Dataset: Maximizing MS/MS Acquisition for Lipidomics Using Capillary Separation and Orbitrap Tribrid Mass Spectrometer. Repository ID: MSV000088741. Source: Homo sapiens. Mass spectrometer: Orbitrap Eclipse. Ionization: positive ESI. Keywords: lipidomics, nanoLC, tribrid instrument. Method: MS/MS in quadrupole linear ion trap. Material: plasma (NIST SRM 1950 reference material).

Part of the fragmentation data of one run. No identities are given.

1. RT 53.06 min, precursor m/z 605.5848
69.0140   8, 93.0010   6, 95.0870   19, 97.0250   20, 109.1200   15, 121.0811   10, 123.0800   10, 135.1200   8, 137.1121   9, 254.2460   6, 264.1090   21, 265.1801   14, 282.9210   6, 299.2430   84, 346.3820   100, 387.4710   6, 415.7010   13, 430.5280   7, 499.6980   7, 570.5410   79, 570.9930   6, 587.6480   12

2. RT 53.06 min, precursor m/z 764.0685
88.1081   100, 166.0211   12, 202.9811   24, 205.1810   10, 287.0700   11, 356.9890   11, 378.2370   11, 486.5930   13, 525.0570   18, 530.0730   15, 538.9710   10, 539.9030   32, 543.8381   10, 550.7160   10, 621.6350   10, 624.2100   11, 649.6690   32, 678.5900   9, 711.7460   14, 714.4160   13, 737.2030   10, 746.7600   12

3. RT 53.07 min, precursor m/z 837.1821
108.9210   19, 181.0800   19, 184.0670   100, 240.9300   18, 282.0440   18, 354.9890   18, 427.8860   26, 439.6931   22, 440.7670   26, 482.8300   35, 485.7080   18, 508.9750   17, 509.9951   42, 522.6530   18, 542.0140   24, 548.8890   17, 551.0801   40, 551.9840   47, 552.3800   58, 575.3210   20, 580.9380   19, 696.1591   21

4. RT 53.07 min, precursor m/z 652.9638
359.0220   19, 387.9290   31, 398.3820   14, 418.0951   16, 429.8150   22, 444.8290   27, 470.8531   16, 471.4880   16, 472.0060   43, 475.1790   13, 485.1000   13, 494.8331   19, 496.2831   14, 513.5190   25, 513.9200   63, 527.9600   13, 528.5610   28, 528.9641   22, 553.9490   16, 556.0101   100, 587.8700   39, 612.2700   22

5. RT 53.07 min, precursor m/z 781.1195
88.1030   100, 147.0030   6, 183.8550   13, 382.9720   6, 384.0981   7, 425.9571   15, 467.8650   13, 483.8410   6, 509.6750   15, 510.2291   6, 524.5870   9, 525.2311   9, 549.8010   6, 551.8710   46, 552.2890   15, 556.7500   12, 583.7980   19, 584.1480   8, 598.5310   14, 598.8650   6, 722.5510   6, 731.1631   7

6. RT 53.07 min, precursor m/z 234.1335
54.9470   9, 56.9941   9, 71.0260   8, 83.0470   22, 89.0830   9, 93.0931   7, 99.0581   5, 101.0710   8, 107.0250   7, 111.0760   49, 117.0021   5, 122.0510   6, 126.9740   6, 129.0901   15, 147.1081   10, 155.0580   72, 173.1440   83, 178.0760   9, 188.2261   5, 192.0900   5, 199.0351   9, 217.1200   100

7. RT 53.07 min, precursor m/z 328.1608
56.9930   6, 73.0870   7, 90.9630   7, 98.9980   12, 221.0750   88, 225.0120   33, 226.9940   9, 239.0920   100

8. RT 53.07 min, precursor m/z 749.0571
73.9500   4, 88.0770   100, 102.1291   66, 147.1640   6, 181.1690   4, 202.0101   6, 284.1310   15, 285.0871   4, 417.0870   7, 432.7060   4, 454.2510   4, 459.7570   7, 472.1450   5, 487.9980   4, 510.6090   4, 515.7521   6, 540.1380   6, 607.0120   7, 625.3130   8, 630.2350   4, 731.7050   7, 732.2370   6

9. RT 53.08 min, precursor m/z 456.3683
59.0410   3, 71.0890   5, 74.0750   15, 87.9930   15, 95.1260   5, 102.1020   100, 213.2210   4, 271.0681   4, 272.0261   3, 355.1170   5, 356.6510   4, 357.1140   4, 358.8270   5, 421.2150   6, 439.0331   3

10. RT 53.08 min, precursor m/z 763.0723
68.9811   5, 88.0610   30, 102.1090   100, 103.8841   5, 184.0970   10, 286.3521   7, 299.7041   4, 359.9541   5, 412.9240   5, 427.0821   5, 438.6951   6, 484.6720   8, 492.1850   4, 501.1031   8, 525.9290   5, 538.8650   10, 548.8020   5, 611.0931   8, 619.7380   7, 648.2520   5, 745.3190   5, 746.2761   9

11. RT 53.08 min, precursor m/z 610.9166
72.9900   10, 74.0050   7, 90.9540   6, 167.1240   7, 238.9670   22, 239.9901   22, 281.2590   12, 285.9141   9, 299.0600   26, 300.0890   14, 311.2610   6, 355.0450   85, 356.0180   100, 356.6901   13, 416.0740   7, 426.6510   10, 426.9560   8, 468.8701   17, 472.7140   6, 510.9500   27, 556.0731   7, 568.8470   6

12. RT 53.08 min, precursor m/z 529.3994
59.9180   5, 69.0081   3, 80.9360   3, 86.0090   5, 88.0770   13, 89.0151   6, 104.1171   100, 133.1770   3, 175.1131   3, 184.0220   89, 258.2421   3, 283.2331   4, 303.1280   4, 322.2361   4, 327.1851   3, 382.4181   3, 411.3900   9, 475.5360   3, 501.2630   3, 511.3701   20

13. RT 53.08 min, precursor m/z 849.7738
95.0690   24, 109.1140   9, 122.8440   14, 135.0161   11, 184.0330   44, 185.0240   11, 239.2380   8, 264.9950   16, 542.0100   9, 545.0380   9, 549.5380   42, 550.4650   100, 550.8690   10, 552.2220   8, 552.5690   29, 552.9650   10, 575.4280   25, 576.4830   89, 576.8780   12, 577.6730   14, 578.5760   68, 598.4000   8

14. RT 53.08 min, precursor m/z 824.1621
88.0370   80, 102.0990   47, 184.1021   41, 394.9011   11, 420.1180   17, 426.8011   23, 468.9710   15, 510.8410   25, 515.6850   11, 525.7661   43, 526.0780   21, 526.7370   18, 542.0201   13, 552.6310   24, 553.0471   100, 553.4180   12, 557.7320   10, 584.7670   33, 618.6860   12, 620.4891   12, 633.5801   10, 765.6120   11

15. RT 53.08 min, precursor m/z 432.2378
57.0070   7, 59.9660   7, 72.9300   11, 74.0650   12, 89.0630   9, 99.0491   16, 102.0900   18, 107.1450   7, 119.0760   100, 128.9291   6, 133.1310   12, 135.0700   40, 147.0340   11, 159.1990   6, 207.9920   6, 291.1780   6, 321.9311   6, 344.0271   11, 360.9930   11, 361.3090   6, 414.3340   7, 415.2431   7

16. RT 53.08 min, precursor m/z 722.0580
88.1011   100, 385.7790   7, 386.7671   6, 401.0710   10, 413.9680   7, 440.7280   9, 475.0710   8, 477.2490   6, 482.6990   7, 487.7881   7, 498.8050   20, 514.9240   9, 525.6740   7, 526.0380   7, 526.5811   10, 527.8021   9, 540.7081   10, 548.3491   7, 554.9110   10, 569.0060   15, 619.9850   6, 688.7700   7

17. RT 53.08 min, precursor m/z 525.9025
371.7230   41, 398.7040   6, 399.7420   100, 441.7970   26, 483.9030   13

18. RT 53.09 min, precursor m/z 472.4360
74.0570   14, 88.0810   67, 89.0291   13, 102.0790   100, 157.0090   7, 202.2010   9, 231.1890   36, 235.8991   8, 258.1590   10, 340.2910   8, 357.0581   12, 358.7461   10, 361.1190   8, 384.7281   11, 388.1631   12, 391.2790   6, 398.2750   8, 402.7641   8, 407.5010   6, 419.5060   9, 429.9821   13, 440.4250   10

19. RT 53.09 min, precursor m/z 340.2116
56.9771   100, 78.9710   21, 83.1110   31, 88.0870   28, 97.0080   30, 100.0580   76, 102.0780   46, 111.0580   22, 122.9990   22, 137.1530   27, 149.0340   38, 150.9290   32, 165.0981   75, 193.0820   28, 209.0960   30, 209.9381   42, 213.1390   46, 221.1561   35, 227.2291   24, 249.1650   92, 277.2740   42, 323.2410   32

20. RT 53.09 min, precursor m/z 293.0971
57.0270   15, 58.9340   15, 69.0441   3, 70.9760   4, 80.9940   4, 84.9720   4, 101.0721   100, 109.0450   3, 122.9770   89, 149.0350   26, 164.8800   3, 197.1190   14, 197.8550   3, 209.2091   3, 214.9420   3, 226.9641   3, 229.2381   4, 233.1020   4, 237.1050   5, 247.2260   4, 275.0140   4

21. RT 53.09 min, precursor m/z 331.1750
57.0720   9, 67.0311   4, 69.0520   3, 70.9330   5, 72.9350   6, 83.0201   4, 85.0690   7, 88.0341   5, 91.0900   11, 92.1110   4, 95.0241   4, 98.9650   100, 102.1101   3, 108.0080   8, 117.0050   8, 123.1290   4, 148.9210   4, 149.8880   5, 228.9580   11, 271.0020   13, 313.2460   7

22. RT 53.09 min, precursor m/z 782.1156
184.0851   100, 510.8790   6, 525.9160   3, 552.9560   20, 584.9750   6

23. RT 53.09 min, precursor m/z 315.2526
56.9810   29, 68.9771   17, 70.9991   26, 81.0291   35, 82.0530   13, 91.0400   69, 91.9540   39, 93.0170   14, 95.0730   10, 97.0440   16, 111.1180   16, 121.1190   52, 139.0631   100, 149.0060   51, 149.9760   18, 151.0171   29, 158.9080   11, 167.0670   10, 185.0770   16, 203.0810   86, 224.9890   15, 226.1651   59

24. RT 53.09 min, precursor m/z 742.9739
101.9760   7, 184.0230   14, 355.7310   14, 383.7591   9, 398.7701   13, 411.7350   40, 412.2780   10, 427.0161   22, 440.9030   13, 453.8880   31, 468.6581   20, 495.8021   52, 503.2780   10, 510.3060   7, 510.8920   71, 513.9681   10, 525.0580   10, 537.8480   65, 560.9250   7, 564.0410   8, 577.9470   15, 619.8820   100

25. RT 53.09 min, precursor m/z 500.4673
58.9070   11, 74.0201   100, 87.9680   4, 175.1061   4, 202.9131   4, 402.7100   4, 417.0361   3

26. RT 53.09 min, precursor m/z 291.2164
54.9310   5, 56.9290   45, 69.0211   11, 71.0271   8, 85.0410   15, 89.0080   12, 99.0471   5, 104.9990   18, 121.0890   100, 123.0640   10, 159.0740   5, 161.1280   4, 177.0350   5, 178.9541   8, 193.0350   5, 197.0011   53, 213.0491   6, 216.9751   16, 231.0340   5, 245.1810   6, 255.0570   6, 272.9601   15

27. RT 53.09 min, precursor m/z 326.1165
56.9560   10, 58.9380   30, 85.0520   3, 88.0541   10, 117.0190   5, 121.0220   10, 183.0630   11, 242.0040   100, 284.0280   4

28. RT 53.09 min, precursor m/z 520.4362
74.0590   6, 88.0820   59, 88.9491   12, 104.0180   49, 137.1600   7, 161.0331   5, 184.0130   100, 223.2311   9, 264.2330   27, 284.1901   6, 299.2061   8, 299.8820   20, 346.1610   8, 359.0500   9, 359.8450   5, 416.2620   8, 460.4911   6, 461.0020   6, 474.2110   7, 479.0340   7, 502.5231   9, 503.4850   15

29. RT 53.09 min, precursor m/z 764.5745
184.0880   100, 264.0430   3, 493.7260   3, 625.4820   11, 679.4940   11, 683.4800   3

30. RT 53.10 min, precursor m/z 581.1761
122.8791   23, 197.0741   83, 198.1131   34, 353.8370   44, 380.7140   22, 381.3141   18, 381.7490   100, 393.3230   17, 397.7851   18, 411.2111   45, 411.9880   62, 412.3090   17, 423.8340   93, 434.5230   15, 438.7541   19, 465.8200   75, 466.1890   14, 485.8290   13, 497.6711   21, 507.9831   86, 528.3030   28, 550.1221   37

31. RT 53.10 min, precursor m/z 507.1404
88.0570   18, 89.1121   12, 102.0310   20, 122.9770   100, 124.0040   12, 352.8671   24, 353.8680   69, 367.8241   14, 381.4120   20, 381.8770   45, 382.2061   20, 395.2770   44, 395.7200   18, 412.1611   17, 423.7171   25, 424.1891   10, 432.9460   10, 448.3670   10, 465.7601   19, 472.3750   10, 479.7961   14, 490.0580   13

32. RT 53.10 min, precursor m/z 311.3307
56.9730   8, 59.0040   3, 71.0261   3, 73.0770   18, 90.9861   17, 221.1030   75, 224.9870   39, 226.9671   8, 239.0701   100

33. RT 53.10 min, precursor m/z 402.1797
71.0720   76, 90.9750   30, 102.0810   41, 149.0571   47, 221.1201   27, 222.0971   35, 223.0950   27, 224.1031   69, 225.0960   51, 225.8430   57, 226.9700   55, 228.0370   66, 240.2110   50, 241.1220   39, 242.0240   53, 297.0930   32, 298.0161   100, 299.8801   59, 301.0131   49, 312.9011   30, 363.0261   27, 386.9680   26

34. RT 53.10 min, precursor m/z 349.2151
88.1050   23, 99.0300   4, 102.1100   100, 121.0160   5, 146.9870   33, 149.1901   5, 229.0140   16, 246.9501   4, 331.3230   5

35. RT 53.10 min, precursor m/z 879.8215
84.9320   14, 94.9011   13, 97.1340   13, 184.0570   100, 185.0680   12, 359.9771   8, 413.7660   9, 543.5090   9, 549.5950   8, 577.4280   48, 577.8900   10, 578.6000   46, 578.9590   20, 579.5310   66, 580.5670   50, 592.9990   8, 604.7051   16, 605.5041   43, 606.5350   91, 679.5330   8, 763.2510   11, 861.9150   10

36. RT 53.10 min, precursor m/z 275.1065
57.0241   31, 68.9670   9, 71.0761   11, 80.9850   14, 82.9841   16, 85.0460   17, 93.0050   11, 94.9081   11, 97.0451   11, 105.0220   100, 109.0741   16, 145.1760   13, 148.9481   10, 161.0640   17, 163.1100   8, 186.9591   12, 197.0300   66, 201.0621   11, 217.0800   8, 228.9881   8, 231.1360   15, 257.2671   24

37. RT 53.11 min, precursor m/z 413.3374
56.9050   13, 60.0491   4, 71.0300   20, 72.9780   4, 84.9810   14, 94.9611   5, 101.0540   8, 102.1370   100, 111.1390   14, 115.1151   6, 124.9700   4, 129.1010   14, 132.8411   4, 146.1381   4, 147.0910   8, 163.0261   4, 267.3060   8, 277.2561   6, 355.7800   7, 357.9081   9, 371.0800   5, 385.6601   4

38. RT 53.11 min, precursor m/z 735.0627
88.0940   58, 208.1361   16, 382.6760   30, 382.9890   14, 396.7661   14, 397.7730   11, 424.7310   16, 425.1450   15, 443.0010   10, 466.7790   25, 482.9691   18, 509.0420   44, 510.8150   12, 511.8490   18, 523.7980   30, 541.7230   10, 544.0160   11, 550.9730   100, 551.3000   18, 582.8210   25, 583.2100   11, 656.6940   16

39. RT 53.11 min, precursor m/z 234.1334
56.9151   100, 95.0910   7, 100.9910   5, 109.0910   5, 123.1020   8, 174.9450   4, 179.1171   95, 217.2730   5, 218.1470   4, 219.0430   3

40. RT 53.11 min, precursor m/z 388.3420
56.9591   17, 70.9730   15, 73.0611   8, 91.0701   10, 101.0420   28, 102.0880   9, 111.0161   58, 128.9971   100, 147.0980   51, 149.8561   4, 223.0511   5, 223.9680   5, 225.0870   5, 225.9261   7, 227.1400   8, 228.0260   11, 240.2320   5, 240.9680   7, 242.0550   4, 285.0030   19, 302.0180   9, 355.0110   21

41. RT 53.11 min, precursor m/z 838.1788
102.0741   100, 184.0940   40, 184.8620   4, 227.9340   5, 313.3121   4, 357.3351   4, 384.6940   5, 397.0720   4, 399.1140   5, 400.8300   7, 427.0520   5, 441.4520   4, 469.0380   11, 499.7540   5, 510.9210   19, 525.8830   22, 528.9860   4, 550.5720   5, 552.9620   48, 557.7770   7, 584.0991   5, 585.1481   21

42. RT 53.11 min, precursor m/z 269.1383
55.0050   39, 56.0240   8, 56.9940   55, 69.0311   19, 70.9390   43, 81.0490   16, 86.0840   13, 88.0121   12, 99.0350   100, 99.9750   52, 103.0431   12, 119.1481   8, 124.0200   8, 125.0640   10, 153.9721   7, 156.1720   14, 158.0750   49, 168.0481   13, 195.9650   8, 227.9691   27, 242.0451   21, 252.1201   15

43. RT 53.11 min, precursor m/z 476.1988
88.0680   100, 142.0640   71, 149.0830   19, 166.9180   25, 167.8840   21, 223.0021   31, 224.9690   24, 226.1740   29, 227.0090   43, 227.8220   22, 228.1280   28, 239.1760   25, 240.1330   26, 240.9830   59, 283.3550   22, 295.9480   23, 297.1050   48, 298.0161   35, 300.1580   33, 300.7790   20, 302.1890   37, 372.1280   47

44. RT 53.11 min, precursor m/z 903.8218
81.0860   7, 82.9910   8, 95.0240   3, 109.0770   4, 121.0301   7, 122.9831   5, 183.9410   5, 265.2090   9, 305.3021   4, 337.3701   4, 444.9661   3, 515.1470   4, 578.5740   6, 603.2531   14, 603.5830   29, 604.5870   100, 606.8430   7, 629.8141   8, 643.4200   4, 815.3050   4, 856.4161   4, 871.6470   4

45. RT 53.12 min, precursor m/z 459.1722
72.9450   21, 88.0821   29, 91.9740   16, 102.0700   45, 119.0421   17, 149.0581   100, 150.1090   28, 167.0271   86, 168.0210   25, 221.0481   41, 222.1340   52, 225.0670   92, 225.9890   48, 238.9840   51, 239.7380   18, 240.1200   61, 296.1720   20, 298.9971   45, 299.8980   63, 300.3290   47, 369.9581   21, 383.2760   33

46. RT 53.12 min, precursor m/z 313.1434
54.9170   57, 57.0190   36, 69.0100   17, 71.0141   23, 81.0031   45, 82.0290   24, 91.0330   69, 92.0530   45, 92.9770   15, 94.9481   14, 97.1240   32, 121.0631   49, 139.1670   100, 148.9590   64, 149.9400   28, 150.9120   18, 159.0960   12, 185.1410   27, 203.0730   79, 225.0341   25, 226.1000   54, 226.9731   29

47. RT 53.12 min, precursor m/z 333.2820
56.9580   19, 71.0700   34, 84.9781   21, 87.9971   31, 95.0511   60, 96.8840   53, 98.9500   38, 119.1260   39, 121.0140   16, 122.9860   35, 133.0051   57, 149.0551   60, 150.0360   24, 161.0380   40, 197.0150   100, 199.0130   20, 214.9651   17, 235.0901   16, 273.2510   25, 291.2470   35, 305.1090   26, 315.2211   39

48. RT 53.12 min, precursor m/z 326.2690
56.9321   10, 59.0201   28, 85.1051   5, 89.0541   7, 117.1370   5, 121.0250   9, 183.0160   8, 242.0081   100, 283.9691   9

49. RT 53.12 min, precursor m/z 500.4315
59.0471   6, 73.9980   100, 88.0930   5, 102.1100   29, 117.0081   5, 175.2110   3, 203.2221   4

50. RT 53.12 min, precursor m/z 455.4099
102.1291   90, 111.0960   35, 115.0560   17, 132.9701   13, 167.0171   14, 174.9850   22, 231.1441   100, 303.1950   18, 306.2420   13, 336.2660   14, 355.8241   17, 357.3940   16, 357.9500   30, 368.3361   16, 371.7511   17, 385.6511   26, 386.0270   15, 399.4320   12, 413.0640   23, 413.6711   24, 424.8191   14, 426.1830   12

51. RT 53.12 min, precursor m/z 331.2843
54.9260   11, 56.9471   9, 69.0210   3, 71.0470   5, 73.0470   10, 81.0410   9, 83.0910   5, 88.1090   6, 95.1030   7, 99.0201   100, 102.1240   4, 116.9740   10, 125.0720   4, 148.9380   4, 150.1571   4, 161.0620   4, 228.9631   9, 257.0360   3, 270.9720   11

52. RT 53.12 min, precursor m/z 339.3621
56.9930   22, 69.0130   39, 71.0280   22, 81.0001   33, 83.0731   46, 84.0271   13, 85.0860   18, 95.1101   32, 97.0260   38, 98.1240   17, 111.0420   31, 114.0610   13, 121.0411   20, 125.0571   15, 135.0880   19, 136.1020   12, 149.1031   12, 164.1060   11, 282.9810   15, 304.1520   17, 322.2980   16, 339.3590   100

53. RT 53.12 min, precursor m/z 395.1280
56.9820   22, 69.0751   14, 80.9830   30, 83.0750   18, 88.0631   35, 96.9910   20, 99.0611   12, 104.9210   17, 121.0420   100, 123.1271   15, 149.1120   21, 197.2221   38, 209.0191   14, 224.9450   32, 248.1090   13, 264.7381   14, 266.8660   14, 274.8680   12, 300.8800   17, 301.2020   19, 354.9070   12, 361.0760   17

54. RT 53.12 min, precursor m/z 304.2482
54.9031   9, 56.9250   4, 68.9940   43, 71.0391   5, 88.0040   4, 97.1310   3, 99.0830   23, 111.0250   100, 113.0090   23, 143.0761   6, 199.0650   9, 215.1400   13, 220.2630   4, 244.2870   5, 285.8900   4, 287.1330   5

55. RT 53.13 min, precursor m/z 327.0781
56.9941   5, 73.0340   12, 83.0280   4, 91.0570   8, 98.9370   15, 111.0761   5, 221.0770   66, 225.0311   30, 227.1810   4, 234.1870   5, 238.9940   100

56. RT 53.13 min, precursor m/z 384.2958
55.0201   13, 56.9411   49, 58.9310   100, 71.0030   21, 85.0041   19, 88.0920   37, 102.0930   38, 110.9980   12, 123.0430   15, 125.0991   14, 141.9130   21, 143.1201   11, 197.2040   17, 202.1700   13, 238.0540   10, 247.2270   15, 321.1820   22, 327.1490   13, 327.9901   21, 338.2310   44, 356.8270   41, 367.1480   18

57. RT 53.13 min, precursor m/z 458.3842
81.0511   11, 88.0570   100, 102.0650   50, 103.0220   13, 109.0051   5, 111.0000   6, 127.1331   60, 180.9630   21, 194.2000   6, 198.9730   6, 203.1121   19, 218.2680   11, 285.9060   9, 308.2250   15, 308.7191   8, 349.2070   5, 358.4141   5, 369.2670   6, 376.3820   5, 383.7730   7, 398.2500   6, 441.3770   8

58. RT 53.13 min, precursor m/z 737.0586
87.9820   37, 103.0360   13, 384.4220   12, 384.8220   18, 385.1560   12, 398.8390   11, 399.7730   33, 424.7780   12, 427.0000   23, 440.8560   12, 441.7900   19, 443.5441   11, 468.8580   55, 483.8600   18, 509.8311   15, 510.9001   62, 525.6591   35, 526.0790   53, 553.0310   100, 557.9211   24, 584.8171   44, 659.0470   36

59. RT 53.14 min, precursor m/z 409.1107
57.0430   26, 71.0550   28, 81.0211   13, 84.9481   27, 88.0470   13, 101.0980   17, 102.0360   16, 111.1080   12, 228.9500   88, 247.0570   15, 258.9150   14, 270.9450   100, 271.2891   49, 277.0010   12, 284.2491   28, 289.0770   12, 295.0951   18, 308.7031   20, 327.1691   12, 334.7841   19, 338.2390   13, 391.2600   16

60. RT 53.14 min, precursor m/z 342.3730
56.9860   93, 69.0450   36, 71.0520   44, 72.0480   13, 73.0701   42, 80.9590   18, 88.0430   18, 94.9811   16, 96.0090   10, 99.0710   100, 100.0681   26, 102.0290   43, 103.0311   17, 110.9910   24, 165.9461   12, 171.8971   14, 239.1550   17, 286.2610   11, 300.0040   23, 314.3801   9, 324.1430   10, 325.8130   24
